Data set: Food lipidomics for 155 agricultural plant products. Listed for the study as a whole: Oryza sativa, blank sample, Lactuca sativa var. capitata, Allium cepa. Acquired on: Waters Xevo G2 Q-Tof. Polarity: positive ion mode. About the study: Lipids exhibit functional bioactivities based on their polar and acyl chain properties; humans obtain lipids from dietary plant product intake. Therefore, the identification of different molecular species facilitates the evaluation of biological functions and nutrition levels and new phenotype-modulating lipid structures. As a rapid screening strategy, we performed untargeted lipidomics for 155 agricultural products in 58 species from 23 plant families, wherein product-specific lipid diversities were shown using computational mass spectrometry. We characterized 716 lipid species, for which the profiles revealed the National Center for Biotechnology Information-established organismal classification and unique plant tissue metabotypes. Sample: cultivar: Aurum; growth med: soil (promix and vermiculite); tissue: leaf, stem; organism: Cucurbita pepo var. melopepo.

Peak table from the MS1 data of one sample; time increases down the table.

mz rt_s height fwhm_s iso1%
449.101 17 1.4e3 6 -
183.186 17 1.3e3 5 -
595.164 17 1.1e3 6 -
190.099 17 8.3e2 5 -
150.077 17 6.5e2 5 -
217.077 17 5.8e2 5 -
258.121 17 4.5e2 5 -
744.266 17 4.3e2 6 -
116.075 17 3.4e2 4 -
259.024 18 1.2e3 4 -
121.068 18 1.1e3 6 -
182.192 18 1.0e3 6 -
335.110 18 7.5e2 4 -
212.118 18 7.2e2 6 -
235.153 18 6.6e2 5 -
115.080 18 6.3e2 4 -
283.170 18 4.0e2 3 -
303.054 18 1.3e3 8 -
412.178 18 1.1e3 4 -
183.102 18 7.4e2 7 -
179.020 18 5.9e2 5 -
117.094 18 5.4e2 3 -
235.164 18 4.6e2 6 -
175.148 18 3.8e2 4 -
226.149 19 7.4e2 3 -
267.153 19 5.8e2 5 -
170.127 19 5.4e2 8 -
115.076 19 5.2e2 1 -
154.089 19 5.0e2 2 -
503.061 19 4.8e2 4 -
457.225 19 4.7e2 5 -
371.147 19 4.1e2 5 -
212.171 19 3.7e2 5 -
157.054 19 3.4e2 4 -
137.100 19 3.2e2 4 -
173.120 19 1.3e3 4 -
209.155 19 1.2e3 2 -
197.119 19 8.4e2 6 -
217.070 19 7.8e2 6 -
137.062 19 7.3e2 2 -
227.133 19 7.2e2 1 -
440.250 19 5.8e2 4 -
133.016 19 5.6e2 4 -
138.094 19 5.5e2 2 -
169.091 19 5.4e2 4 -
633.127 19 5.3e2 6 -
130.160 19 5.3e2 5 -
373.227 19 4.8e2 4 -
465.097 19 4.7e2 8 -
193.156 19 4.7e2 6 -
135.104 19 4.2e2 4 -
175.152 19 3.5e2 5 -
364.213 19 3.1e2 3 -
461.180 19 9.4e2 4 -
251.186 19 8.8e2 3 -
213.115 19 7.1e2 4 -
255.128 19 5.7e2 3 -
465.104 19 5.0e2 6 -
149.098 19 4.6e2 6 -
239.131 19 4.6e2 2 -
268.094 19 3.7e2 5 -
161.011 19 3.7e2 2 -
200.167 19 3.4e2 5 -
298.099 20 9.6e2 4 -
395.206 20 7.1e2 2 -
169.086 20 6.2e2 4 -
209.205 20 6.0e2 2 -
223.134 20 5.5e2 1 -
217.153 20 3.9e2 2 -
189.129 20 3.7e2 5 -
101.063 20 3.6e2 3 -
472.094 20 3.5e2 2 -
207.167 20 3.3e2 4 -
442.263 20 3.2e2 4 -
119.090 20 2.9e2 8 -
449.106 20 1.2e3 3 -
200.073 20 6.0e2 6 -
213.152 20 5.8e2 3 -
179.108 20 4.5e2 2 -
375.159 20 3.8e2 3 -
193.126 20 3.6e2 6 -
554.242 20 3.6e2 5 -
109.104 20 3.4e2 5 -
266.138 20 3.3e2 3 -
325.252 21 1.1e3 3 18
209.158 21 1.0e3 3 -
288.062 21 7.0e2 7 -
167.109 21 5.6e2 4 -
155.975 21 4.4e2 2 -
178.122 21 8.2e2 2 -
223.137 21 6.2e2 1 -
239.158 21 5.3e2 2 -
269.178 21 4.0e2 3 -
237.152 21 3.5e2 4 -
288.055 21 3.4e2 5 -
149.933 21 7.1e2 8 -
609.176 21 5.4e2 1 -
227.128 21 4.4e2 2 -
184.101 21 3.7e2 3 -
231.153 21 1.4e3 2 -
211.137 21 6.3e2 3 -
209.116 21 4.7e2 2 -
283.155 21 3.3e2 1 -
180.101 21 3.3e2 3 -
227.156 22 1.6e3 3 -
226.185 22 8.5e2 4 -
182.988 22 5.2e2 4 -
479.124 22 5.0e2 1 -
539.296 22 4.2e2 5 -
334.054 22 3.5e2 5 -
187.129 22 6.8e2 6 -
135.116 22 5.4e2 2 -
185.112 22 3.9e2 2 -
209.203 22 3.6e2 1 -
195.139 22 1.0e3 5 -
273.176 22 6.4e2 1 -
189.125 22 5.9e2 3 -
197.110 22 5.1e2 2 -
211.129 22 4.5e2 2 -
180.103 22 3.8e2 5 -
336.047 22 3.8e2 3 -
153.091 22 3.7e2 2 -
183.107 22 3.6e2 1 -
346.262 22 3.5e2 2 -
241.146 23 6.1e2 6 -
208.138 23 4.6e2 3 -
265.176 23 3.3e2 3 -
309.203 23 3.8e2 3 -
123.083 23 3.1e2 3 -
225.143 23 1.5e3 3 -
163.135 23 6.8e2 1 -
539.308 24 3.6e2 4 -
276.195 24 7.0e2 3 -
190.963 24 4.4e2 2 -
182.983 24 3.1e2 2 -
241.203 24 3.0e2 3 -
226.181 24 4.1e2 2 -
231.153 24 9.8e2 3 21
336.053 24 5.6e2 4 -
147.931 25 9.7e2 3 -
178.124 25 8.0e2 3 -
163.073 25 3.9e2 3 -
235.169 25 3.9e2 4 -
213.101 25 7.6e2 2 -
275.202 25 6.4e2 2 -
190.957 25 5.4e2 6 -
185.113 25 4.4e2 1 -
247.169 25 4.0e2 2 -
188.956 25 3.7e2 2 -
221.151 25 3.1e2 2 -
149.930 26 7.8e2 2 -
283.187 26 6.1e2 3 -
170.130 26 5.5e2 7 -
213.108 26 5.3e2 3 -
195.121 26 3.8e2 4 -
576.351 26 2.8e2 2 -
270.207 26 9.9e2 5 -
187.126 26 3.8e2 2 -
177.057 26 6.9e2 2 -
293.216 26 4.9e2 1 -
181.124 26 1.2e3 6 -
199.134 26 6.6e2 3 -
149.026 26 5.4e2 4 -
275.198 27 8.2e2 3 -
221.157 27 5.0e2 2 -
146.978 27 8.5e2 3 -
188.960 27 7.0e2 17 -
197.002 27 7.5e2 12 -
182.986 28 5.5e2 3 -
267.159 28 5.0e2 2 -
283.154 28 1.2e3 4 -
190.959 28 6.8e2 4 -
255.165 28 4.0e2 1 -
170.134 28 3.5e2 4 -
228.195 29 6.3e2 3 -
178.123 29 4.0e2 2 -
195.140 29 3.2e2 2 -
255.161 29 7.4e2 4 28
171.147 29 3.6e2 2 -
149.030 29 3.3e2 2 -
241.202 30 3.8e2 3 -
235.169 30 3.5e2 2 -
215.162 30 9.4e2 2 -
362.083 30 5.4e2 6 -
320.101 30 4.8e2 2 -
129.106 30 3.0e2 2 -
144.984 31 1.2e3 10 -
364.089 31 4.3e2 2 -
364.081 31 3.9e2 3 -
177.058 31 3.1e2 2 -
256.162 31 2.9e2 3 -
169.088 32 3.4e2 2 -
147.933 33 1.3e3 11 -
323.046 33 2.9e2 2 -
170.133 33 8.9e2 2 -
149.929 33 4.8e2 2 -
255.165 33 4.5e2 2 -
193.126 33 3.1e2 2 -
328.253 33 3.0e2 2 -
118.088 33 4.2e2 3 -
